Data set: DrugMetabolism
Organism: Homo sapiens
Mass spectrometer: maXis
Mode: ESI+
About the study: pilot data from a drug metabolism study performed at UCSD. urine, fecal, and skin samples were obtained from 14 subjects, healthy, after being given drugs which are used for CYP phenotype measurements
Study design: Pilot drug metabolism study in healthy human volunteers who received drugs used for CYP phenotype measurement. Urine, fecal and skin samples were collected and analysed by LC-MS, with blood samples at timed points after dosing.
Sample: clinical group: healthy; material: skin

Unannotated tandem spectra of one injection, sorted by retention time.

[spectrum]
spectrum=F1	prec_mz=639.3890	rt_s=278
peak|Ion m/z|Rel. Int.
1|85.096|1
2|89.056|3
3|102.064|1
4|121.062|1
5|124.078|1
6|133.084|6
7|155.097|1
8|165.088|1
9|166.089|1
10|175.094|1
11|177.111|4
12|188.101|1
13|199.125|2
14|210.116|1
15|221.138|2
16|243.151|1
17|247.205|1
18|265.164|1
19|291.231|2
20|292.232|1
21|407.202|1
22|565.824|1
23|628.389|1
24|628.890|1
25|636.371|2
26|636.903|5
27|637.406|4
28|639.382|100

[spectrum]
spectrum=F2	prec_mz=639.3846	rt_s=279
peak|Ion m/z|Rel. Int.
1|85.097|1
2|87.041|1
3|89.055|2
4|121.061|1
5|127.146|1
6|131.070|1
7|133.083|4
8|144.073|1
9|155.098|1
10|165.089|1
11|166.090|1
12|177.112|3
13|188.101|1
14|199.127|2
15|221.137|2
16|243.151|1
17|247.204|1
18|265.165|1
19|291.231|2
20|339.160|1
21|451.229|1
22|495.259|1
23|628.390|1
24|628.895|1
25|636.376|2
26|636.906|7
27|637.405|5
28|639.382|100

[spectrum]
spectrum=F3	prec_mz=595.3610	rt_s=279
peak|Ion m/z|Rel. Int.
1|85.096|1
2|87.039|1
3|89.055|3
4|102.063|1
5|121.061|2
6|122.066|1
7|124.076|1
8|133.084|4
9|147.076|1
10|155.099|2
11|165.090|1
12|166.091|1
13|177.112|4
14|199.126|1
15|209.118|1
16|221.138|3
17|232.127|1
18|243.151|1
19|247.208|1
20|273.219|1
21|291.229|2
22|292.239|1
23|311.199|1
24|584.367|1
25|592.352|3
26|592.867|2
27|593.378|3
28|595.357|100

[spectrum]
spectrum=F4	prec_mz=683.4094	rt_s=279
peak|Ion m/z|Rel. Int.
1|89.056|2
2|121.057|1
3|124.077|1
4|127.147|1
5|133.084|3
6|155.099|1
7|166.091|1
8|168.105|1
9|177.110|4
10|190.116|1
11|210.120|1
12|221.138|1
13|247.203|1
14|265.168|1
15|291.234|2
16|341.266|1
17|365.134|2
18|366.142|1
19|650.913|1
20|671.513|1
21|672.412|1
22|672.921|1
23|673.410|1
24|680.394|2
25|680.443|1
26|680.924|5
27|681.433|7
28|683.409|100

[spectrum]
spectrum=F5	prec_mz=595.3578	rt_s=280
peak|Ion m/z|Rel. Int.
1|85.097|1
2|87.038|1
3|89.056|2
4|121.061|1
5|124.076|1
6|127.145|1
7|133.083|4
8|155.096|1
9|165.088|1
10|166.086|1
11|177.110|3
12|199.125|1
13|209.115|1
14|221.139|1
15|247.207|1
16|276.153|1
17|291.233|1
18|451.229|1
19|521.292|1
20|584.367|1
21|584.877|1
22|592.346|2
23|592.881|3
24|593.374|4
25|595.356|100

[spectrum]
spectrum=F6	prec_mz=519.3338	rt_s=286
peak|Ion m/z|Rel. Int.
1|517.371|100
2|519.333|47

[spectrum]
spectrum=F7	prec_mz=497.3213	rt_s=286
peak|Ion m/z|Rel. Int.
1|85.097|2
2|87.039|1
3|89.055|9
4|99.112|1
5|113.128|1
6|124.077|1
7|127.145|1
8|133.083|8
9|134.086|1
10|155.097|1
11|166.090|1
12|175.094|1
13|177.112|5
14|188.101|1
15|199.122|1
16|210.119|1
17|221.141|2
18|239.147|1
19|257.247|1
20|301.276|1
21|327.202|1
22|486.330|1
23|486.828|1
24|494.313|2
25|494.812|2
26|495.312|2
27|495.390|3
28|497.320|100

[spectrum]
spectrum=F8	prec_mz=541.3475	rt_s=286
peak|Ion m/z|Rel. Int.
1|85.097|1
2|89.055|4
3|99.113|1
4|113.130|1
5|117.088|1
6|133.083|9
7|155.099|2
8|166.090|1
9|169.194|1
10|177.111|6
11|199.123|1
12|213.219|1
13|221.139|2
14|241.220|1
15|243.150|1
16|245.138|1
17|257.250|1
18|265.170|1
19|283.174|1
20|301.278|1
21|371.228|1
22|530.353|1
23|530.862|1
24|538.338|3
25|538.852|2
26|539.362|2
27|539.413|4
28|541.347|100

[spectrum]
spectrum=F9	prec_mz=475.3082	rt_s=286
peak|Ion m/z|Rel. Int.
1|133.084|3
2|473.345|100
3|475.307|53

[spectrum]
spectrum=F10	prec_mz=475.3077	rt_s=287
peak|Ion m/z|Rel. Int.
1|89.055|3
2|133.083|2
3|177.111|2
4|473.345|100
5|475.307|53

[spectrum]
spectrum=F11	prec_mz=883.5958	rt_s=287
peak|Ion m/z|Rel. Int.
1|879.650|1
2|880.644|1
3|883.596|100

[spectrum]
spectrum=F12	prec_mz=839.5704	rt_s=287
peak|Ion m/z|Rel. Int.
1|133.085|1
2|835.617|1
3|836.622|1
4|837.550|1
5|837.619|1
6|839.570|100

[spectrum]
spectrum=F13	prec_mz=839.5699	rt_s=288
peak|Ion m/z|Rel. Int.
1|835.609|1
2|836.627|1
3|839.570|100

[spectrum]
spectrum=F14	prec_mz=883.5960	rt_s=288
peak|Ion m/z|Rel. Int.
1|879.642|2
2|880.643|1
3|881.581|1
4|883.596|100

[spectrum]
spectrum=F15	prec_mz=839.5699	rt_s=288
peak|Ion m/z|Rel. Int.
1|835.619|1
2|836.627|1
3|839.570|100

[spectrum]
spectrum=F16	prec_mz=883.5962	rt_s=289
peak|Ion m/z|Rel. Int.
1|879.645|1
2|880.649|1
3|883.596|100

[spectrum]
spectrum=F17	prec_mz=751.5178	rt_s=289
peak|Ion m/z|Rel. Int.
1|751.518|100

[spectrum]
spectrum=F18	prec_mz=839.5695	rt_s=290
peak|Ion m/z|Rel. Int.
1|835.617|1
2|836.624|1
3|839.570|100

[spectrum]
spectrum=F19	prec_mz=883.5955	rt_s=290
peak|Ion m/z|Rel. Int.
1|879.649|1
2|880.640|1
3|883.596|100

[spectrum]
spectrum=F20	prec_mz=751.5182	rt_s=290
peak|Ion m/z|Rel. Int.
1|751.518|100

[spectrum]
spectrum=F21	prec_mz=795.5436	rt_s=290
peak|Ion m/z|Rel. Int.
1|791.592|1
2|795.544|100

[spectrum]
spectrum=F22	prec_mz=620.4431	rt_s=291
peak|Ion m/z|Rel. Int.
1|540.007|2
2|620.443|100

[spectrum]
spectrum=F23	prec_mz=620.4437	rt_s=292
peak|Ion m/z|Rel. Int.
1|540.009|1
2|620.443|100

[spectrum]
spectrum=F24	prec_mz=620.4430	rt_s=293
peak|Ion m/z|Rel. Int.
1|540.007|2
2|620.443|100

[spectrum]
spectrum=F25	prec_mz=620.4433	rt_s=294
peak|Ion m/z|Rel. Int.
1|540.008|2
2|620.443|100

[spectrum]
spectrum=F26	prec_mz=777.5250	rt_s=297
peak|Ion m/z|Rel. Int.
1|355.282|91
2|356.286|16
3|389.170|4
4|445.233|100
5|446.237|22
6|447.236|4

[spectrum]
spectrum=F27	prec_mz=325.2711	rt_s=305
peak|Ion m/z|Rel. Int.
1|81.068|4
2|83.078|2
3|85.060|3
4|111.100|2
5|119.081|3
6|124.038|2
7|127.111|4
8|135.114|4
9|153.125|2
10|161.096|2
11|169.167|2
12|171.950|3
13|195.139|3
14|211.162|2
15|233.152|3
16|235.233|2
17|251.084|3
18|255.098|2
19|259.117|3
20|261.260|4
21|280.258|2
22|290.690|3
23|292.276|2
24|307.264|13
25|309.283|3
26|320.853|2
27|321.148|2
28|325.272|100

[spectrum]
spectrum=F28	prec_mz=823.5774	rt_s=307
peak|Ion m/z|Rel. Int.
1|89.055|2
2|111.060|2
3|151.093|2
4|167.101|2
5|184.078|2
6|215.137|2
7|217.120|2
8|239.178|2
9|252.200|2
10|276.161|2
11|337.101|6
12|337.173|3
13|365.132|2
14|370.304|2
15|419.327|2
16|433.309|2
17|480.335|2
18|619.389|2
19|786.552|2
20|806.090|2
21|819.487|3
22|819.547|5
23|819.597|3
24|820.470|3
25|820.516|3
26|820.578|2
27|821.558|12
28|823.573|100

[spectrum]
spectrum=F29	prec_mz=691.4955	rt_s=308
peak|Ion m/z|Rel. Int.
1|87.036|1
2|177.109|2
3|212.142|1
4|227.128|2
5|229.166|2
6|235.798|2
7|261.112|3
8|274.094|1
9|276.162|2
10|319.208|1
11|341.184|1
12|365.134|2
13|374.240|2
14|385.187|1
15|421.249|1
16|433.791|1
17|449.321|2
18|451.269|3
19|452.273|2
20|473.248|1
21|655.374|1
22|688.443|3
23|688.477|2
24|689.055|1
25|689.385|2
26|689.433|4
27|689.638|2
28|691.493|100

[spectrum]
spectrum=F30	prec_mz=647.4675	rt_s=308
peak|Ion m/z|Rel. Int.
1|102.060|2
2|108.082|1
3|124.077|2
4|138.059|2
5|146.084|1
6|168.106|2
7|179.005|2
8|179.107|2
9|199.094|2
10|217.107|2
11|245.226|1
12|281.233|2
13|317.175|2
14|318.185|1
15|337.106|13
16|338.108|4
17|351.245|1
18|362.749|1
19|373.233|1
20|387.236|1
21|441.365|1
22|463.327|1
23|482.399|1
24|644.350|2
25|644.429|4
26|645.399|3
27|645.456|6
28|647.467|100

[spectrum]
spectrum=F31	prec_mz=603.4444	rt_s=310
peak|Ion m/z|Rel. Int.
1|81.060|1
2|85.029|1
3|89.055|1
4|166.102|1
5|185.132|1
6|205.000|1
7|261.155|1
8|262.137|1
9|268.035|1
10|277.087|1
11|295.249|1
12|309.151|1
13|335.231|1
14|365.132|1
15|369.321|1
16|396.391|1
17|402.320|1
18|405.067|1
19|420.283|1
20|435.289|1
21|485.354|1
22|521.209|1
23|589.465|1
24|600.418|2
25|601.248|1
26|601.377|4
27|601.419|4
28|603.443|100

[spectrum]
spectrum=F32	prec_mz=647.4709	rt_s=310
peak|Ion m/z|Rel. Int.
1|90.059|1
2|117.090|1
3|124.077|1
4|138.139|1
5|144.075|1
6|181.105|1
7|237.032|1
8|240.299|1
9|266.194|1
10|293.172|2
11|314.241|1
12|337.106|5
13|439.373|1
14|441.357|1
15|488.990|1
16|489.869|1
17|491.386|1
18|512.255|1
19|523.187|1
20|544.550|1
21|644.434|2
22|644.883|1
23|645.369|1
24|645.414|2
25|645.455|3
26|645.529|1
27|645.631|1
28|647.471|100

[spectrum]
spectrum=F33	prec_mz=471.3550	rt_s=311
peak|Ion m/z|Rel. Int.
1|123.124|5
2|143.104|10
3|159.128|5
4|227.168|5
5|241.210|4
6|243.213|5
7|245.151|5
8|245.225|5
9|274.275|6
10|287.245|5
11|312.192|5
12|329.190|5
13|353.280|6
14|374.299|4
15|383.343|12
16|384.329|10
17|397.356|7
18|425.350|15
19|426.342|11
20|437.332|8
21|438.348|5
22|451.323|7
23|451.352|7
24|452.350|5
25|453.338|100
26|454.339|26
27|455.344|13
28|469.357|20

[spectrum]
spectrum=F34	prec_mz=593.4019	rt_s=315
peak|Ion m/z|Rel. Int.
1|393.353|2
2|411.363|100
3|412.366|33
4|413.370|6
5|429.377|7
6|591.427|5
7|593.401|17

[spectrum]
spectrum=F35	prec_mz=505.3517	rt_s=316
peak|Ion m/z|Rel. Int.
1|133.079|1
2|173.157|1
3|177.112|1
4|180.150|1
5|201.125|1
6|205.160|1
7|225.111|1
8|231.186|1
9|237.116|1
10|283.264|1
11|296.095|1
12|311.170|1
13|319.190|1
14|319.230|1
15|336.184|1
16|337.162|1
17|339.178|1
18|349.278|1
19|391.310|1
20|393.366|1
21|478.507|1
22|489.073|1
23|491.270|1
24|502.330|1
25|502.384|5
26|503.339|3
27|503.393|2
28|505.349|100

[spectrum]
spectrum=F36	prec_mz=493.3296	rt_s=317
peak|Ion m/z|Rel. Int.
1|89.055|3
2|101.055|3
3|109.098|2
4|111.115|2
5|133.083|2
6|140.151|2
7|149.126|2
8|157.088|3
9|208.102|3
10|211.094|5
11|221.196|2
12|277.220|2
13|283.173|3
14|290.211|2
15|303.238|2
16|377.306|2
17|431.358|3
18|441.209|3
19|449.295|3
20|450.308|2
21|450.340|2
22|461.380|2
23|490.348|4
24|491.258|4
25|491.301|3
26|491.340|4
27|491.362|4
28|493.330|100

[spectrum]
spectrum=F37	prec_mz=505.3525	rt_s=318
peak|Ion m/z|Rel. Int.
1|106.044|2
2|153.095|2
3|155.114|2
4|181.079|3
5|197.040|2
6|209.086|2
7|223.082|2
8|228.115|2
9|324.274|2
10|328.248|2
11|345.336|2
12|363.781|2
13|369.296|2
14|405.255|2
15|419.003|2
16|425.334|2
17|427.349|2
18|440.155|3
19|449.261|3
20|457.198|2
21|463.310|2
22|464.380|2
23|501.189|2
24|502.382|11
25|503.211|2
26|503.333|7
27|503.380|6
28|505.351|100

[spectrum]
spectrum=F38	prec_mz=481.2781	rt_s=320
peak|Ion m/z|Rel. Int.
1|89.053|5
2|97.095|4
3|113.129|3
4|123.074|3
5|133.081|3
6|140.146|2
7|165.084|2
8|183.094|4
9|221.114|29
10|222.119|3
11|283.261|3
12|286.251|3
13|325.205|2
14|337.225|3
15|425.211|4
16|425.346|7
17|426.352|4
18|443.353|23
19|444.361|7
20|445.061|3
21|461.367|8
22|462.363|3
23|465.398|2
24|479.258|3
25|479.298|5
26|479.341|18
27|479.382|8
28|481.277|100

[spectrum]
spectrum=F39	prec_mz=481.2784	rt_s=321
peak|Ion m/z|Rel. Int.
1|123.075|27
2|124.074|5
3|165.089|6
4|167.068|9
5|183.098|6
6|205.983|4
7|207.100|47
8|207.207|5
9|215.177|5
10|221.118|11
11|222.114|7
12|287.275|4
13|293.211|6
14|294.206|4
15|311.187|7
16|337.232|7
17|395.340|4
18|404.250|5
19|423.195|5
20|423.242|4
21|443.361|11
22|461.354|7
23|461.396|6
24|462.364|5
25|464.349|4
26|479.259|46
27|479.342|20
28|481.278|100

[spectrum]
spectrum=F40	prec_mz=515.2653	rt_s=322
peak|Ion m/z|Rel. Int.
1|80.942|3
2|117.084|4
3|121.062|4
4|215.169|4
5|225.139|3
6|239.966|4
7|246.131|4
8|254.983|4
9|255.967|3
10|281.099|4
11|340.277|3
12|353.218|3
13|371.254|5
14|386.244|4
15|428.826|4
16|439.293|4
17|475.317|5
18|476.329|3
19|477.291|5
20|495.408|3
21|496.236|3
22|509.421|3
23|512.283|4
24|512.329|6
25|512.372|4
26|512.839|3
27|513.320|23
28|515.264|100

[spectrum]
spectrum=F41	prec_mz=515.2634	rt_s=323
peak|Ion m/z|Rel. Int.
1|89.052|2
2|148.062|3
3|149.061|6
4|178.964|3
5|183.118|3
6|193.089|3
7|199.130|3
8|221.114|2
9|227.057|2
10|233.148|3
11|255.057|3
12|268.185|3
13|315.124|3
14|321.243|3
15|353.263|2
16|422.194|3
17|434.183|3
18|437.346|2
19|438.357|3
20|455.264|2
21|475.312|7
22|495.250|3
23|500.222|3
24|512.313|4
25|512.524|3
26|513.238|3
27|513.351|13
28|515.265|100

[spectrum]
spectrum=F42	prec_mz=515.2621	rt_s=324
peak|Ion m/z|Rel. Int.
1|178.940|2
2|197.124|2
3|216.141|2
4|231.056|3
5|253.194|3
6|257.245|2
7|259.086|2
8|271.129|2
9|275.202|2
10|316.298|2
11|329.247|2
12|357.136|2
13|385.143|2
14|395.321|4
15|401.315|2
16|429.293|2
17|433.184|2
18|433.345|2
19|473.362|2
20|475.321|6
21|477.317|2
22|495.341|3
23|512.317|2
24|512.376|3
25|512.430|2
26|512.870|4
27|513.344|37
28|515.264|100

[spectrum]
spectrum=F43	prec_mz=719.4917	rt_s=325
peak|Ion m/z|Rel. Int.
1|159.135|2
2|205.159|2
3|255.231|2
4|291.157|2
5|294.711|2
6|307.149|2
7|311.251|2
8|314.350|2
9|319.191|2
10|447.303|2
11|453.838|2
12|458.303|2
13|461.801|2
14|503.759|2
15|509.819|2
16|559.483|2
17|588.387|2
18|677.158|2
19|687.391|2
20|698.470|2
21|715.451|2
22|716.455|12
23|716.962|9
24|717.016|2
25|717.480|12
26|717.841|2
27|717.963|2
28|719.490|100

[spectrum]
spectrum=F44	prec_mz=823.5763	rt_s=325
peak|Ion m/z|Rel. Int.
1|159.146|3
2|162.964|2
3|166.102|2
4|277.157|3
5|337.102|5
6|347.273|3
7|365.130|3
8|371.248|3
9|377.737|3
10|464.266|3
11|509.350|5
12|515.275|4
13|523.289|3
14|686.750|3
15|712.450|3
16|738.476|3
17|819.515|7
18|819.564|7
19|820.505|6
20|820.582|7
21|821.003|2
22|821.278|4
23|821.436|4
24|821.511|7
25|821.581|7
26|821.621|4
27|821.743|3
28|823.572|100

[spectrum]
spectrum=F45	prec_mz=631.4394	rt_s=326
peak|Ion m/z|Rel. Int.
1|121.065|1
2|133.085|1
3|172.105|1
4|215.139|1
5|221.095|1
6|264.191|1
7|275.167|1
8|275.192|1
9|279.194|1
10|299.062|1
11|319.233|1
12|321.243|3
13|334.172|1
14|363.225|2
15|407.298|1
16|458.311|1
17|464.814|1
18|483.367|1
19|485.320|1
20|531.441|1
21|614.313|1
22|616.413|1
23|627.447|1
24|628.451|4
25|629.443|16
26|629.526|1
27|629.597|1
28|631.440|100

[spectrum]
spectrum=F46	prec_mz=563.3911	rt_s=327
peak|Ion m/z|Rel. Int.
1|124.043|8
2|165.087|17
3|207.099|32
4|207.136|98
5|208.102|17
6|208.136|20
7|237.108|7
8|238.120|7
9|249.144|20
10|251.124|35
11|252.128|6
12|266.142|8
13|267.159|42
14|283.262|44
15|284.264|8
16|298.135|29
17|299.140|9
18|319.224|6
19|337.237|9
20|409.255|7
21|559.285|8
22|560.133|19
23|560.291|100
24|561.099|18
25|561.129|10
26|561.290|60
27|561.380|19
28|563.393|81

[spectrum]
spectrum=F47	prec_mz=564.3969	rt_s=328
peak|Ion m/z|Rel. Int.
1|124.046|16
2|165.088|28
3|207.099|21
4|207.135|100
5|208.108|4
6|208.139|12
7|225.146|4
8|238.113|4
9|249.144|22
10|251.127|31
11|252.129|6
12|266.146|14
13|267.155|29
14|268.160|6
15|281.140|5
16|298.138|34
17|299.138|4
18|337.232|6
19|365.262|3
20|395.243|10
21|396.243|4
22|409.255|8
23|561.288|6
24|561.383|5
25|561.421|5
26|562.280|4
27|562.399|4
28|564.398|16

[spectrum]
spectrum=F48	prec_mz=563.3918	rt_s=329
peak|Ion m/z|Rel. Int.
1|124.045|13
2|165.087|30
3|207.100|21
4|207.134|94
5|208.101|4
6|208.138|11
7|249.145|12
8|250.151|3
9|251.125|28
10|252.126|5
11|265.144|4
12|266.148|19
13|267.155|45
14|268.161|3
15|281.139|4
16|298.140|52
17|299.144|11
18|319.224|3
19|337.234|4
20|365.262|5
21|395.239|8
22|409.257|13
23|560.286|13
24|560.359|6
25|560.421|40
26|561.288|4
27|561.411|15
28|563.392|100

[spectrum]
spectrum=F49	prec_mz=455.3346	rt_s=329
peak|Ion m/z|Rel. Int.
1|80.047|1
2|109.099|1
3|149.055|1
4|173.137|1
5|203.123|1
6|217.157|1
7|233.153|1
8|239.229|1
9|253.160|1
10|255.172|1
11|271.074|1
12|281.146|1
13|301.209|1
14|305.212|1
15|353.268|1
16|384.312|1
17|407.341|1
18|412.327|1
19|419.330|2
20|423.364|1
21|437.341|8
22|438.347|3
23|439.354|1
24|452.321|1
25|452.388|1
26|453.170|1
27|453.334|3
28|455.336|100

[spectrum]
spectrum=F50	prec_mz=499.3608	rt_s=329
peak|Ion m/z|Rel. Int.
1|89.056|3
2|139.151|2
3|155.079|3
4|167.102|3
5|171.140|3
6|173.081|3
7|179.104|2
8|183.201|3
9|193.082|2
10|205.991|2
11|227.126|3
12|242.239|3
13|253.111|2
14|267.084|3
15|279.162|2
16|301.212|3
17|313.276|10
18|313.313|3
19|421.352|3
20|436.367|3
21|459.350|3
22|483.372|8
23|496.347|2
24|496.386|3
25|497.267|3
26|497.350|17
27|497.819|6
28|499.362|100

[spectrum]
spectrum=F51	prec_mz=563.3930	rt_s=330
peak|Ion m/z|Rel. Int.
1|124.047|8
2|133.082|4
3|165.088|19
4|207.097|18
5|207.135|100
6|208.106|2
7|208.139|9
8|249.144|12
9|251.124|24
10|252.127|5
11|265.140|2
12|266.150|14
13|267.157|40
14|268.160|2
15|298.139|43
16|299.145|7
17|337.235|6
18|365.270|3
19|395.242|5
20|409.256|3
21|559.418|3
22|560.292|6
23|560.421|34
24|561.295|3
25|561.424|17
26|563.392|70
